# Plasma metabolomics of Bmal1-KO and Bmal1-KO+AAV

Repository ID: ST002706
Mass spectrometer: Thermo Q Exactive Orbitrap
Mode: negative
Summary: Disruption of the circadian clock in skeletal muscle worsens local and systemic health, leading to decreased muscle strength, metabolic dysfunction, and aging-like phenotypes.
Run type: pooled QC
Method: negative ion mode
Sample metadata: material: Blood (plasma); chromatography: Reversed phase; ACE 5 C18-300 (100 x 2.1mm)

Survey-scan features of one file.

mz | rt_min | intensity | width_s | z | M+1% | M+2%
278.051 | 6.30 | 3.0e4 | 4 | 1 | 32 | -
499.147 | 6.30 | 3.0e4 | 3 | - | - | -
419.121 | 6.30 | 2.5e4 | 2 | - | - | -
570.212 | 6.30 | 2.4e4 | 3 | - | - | -
689.285 | 6.30 | 2.4e4 | 2 | - | - | -
168.077 | 6.30 | 2.3e4 | 3 | - | - | -
220.092 | 6.30 | 2.3e4 | 2 | - | - | -
362.169 | 6.30 | 2.2e4 | 2 | - | - | -
561.115 | 6.30 | 2.0e4 | 3 | - | - | -
237.076 | 6.30 | 1.2e5 | 3 | - | - | -
425.141 | 6.30 | 6.3e4 | 2 | 1 | 19 | -
576.232 | 6.30 | 5.8e4 | 3 | 1 | 20 | -
254.053 | 6.30 | 5.6e4 | 3 | - | - | -
266.079 | 6.30 | 3.9e4 | 3 | - | - | -
268.089 | 6.30 | 3.8e4 | 3 | - | - | -
310.002 | 6.30 | 3.4e4 | 3 | - | - | -
216.097 | 6.30 | 3.2e4 | 3 | - | - | -
436.022 | 6.30 | 2.9e4 | 5 | - | - | -
165.069 | 6.30 | 2.6e4 | 3 | - | - | -
168.085 | 6.30 | 2.5e4 | 2 | - | - | -
280.089 | 6.30 | 2.4e4 | 3 | - | - | -
248.033 | 6.30 | 2.2e4 | 3 | 1 | 21 | -
260.060 | 6.30 | 2.1e4 | 2 | - | - | -
276.085 | 6.31 | 4.1e4 | 4 | 1 | 21 | -
112.004 | 6.31 | 3.1e4 | 58 | - | - | -
315.014 | 6.31 | 2.8e4 | 3 | - | - | -
103.003 | 6.31 | 7.4e4 | 63 | - | - | -
362.017 | 6.31 | 2.3e4 | 4 | - | - | -
187.061 | 6.33 | 2.6e4 | 3 | - | - | -
157.025 | 6.33 | 2.0e4 | 36 | - | - | -
224.999 | 6.34 | 6.2e4 | 21 | - | - | -
92.006 | 6.34 | 5.5e4 | 2 | - | - | -
96.960 | 6.34 | 7.5e4 | 48 | - | - | -
197.963 | 6.35 | 4.2e4 | 49 | - | - | -
92.007 | 6.39 | 5.9e4 | 3 | - | - | -
172.958 | 6.40 | 4.0e4 | 1 | - | - | -
394.890 | 6.40 | 2.1e4 | 63 | - | - | -
160.976 | 6.41 | 6.3e4 | 337 | - | - | -
258.916 | 6.41 | 4.9e4 | 32 | - | - | -
187.942 | 6.41 | 4.4e4 | 304 | - | - | -
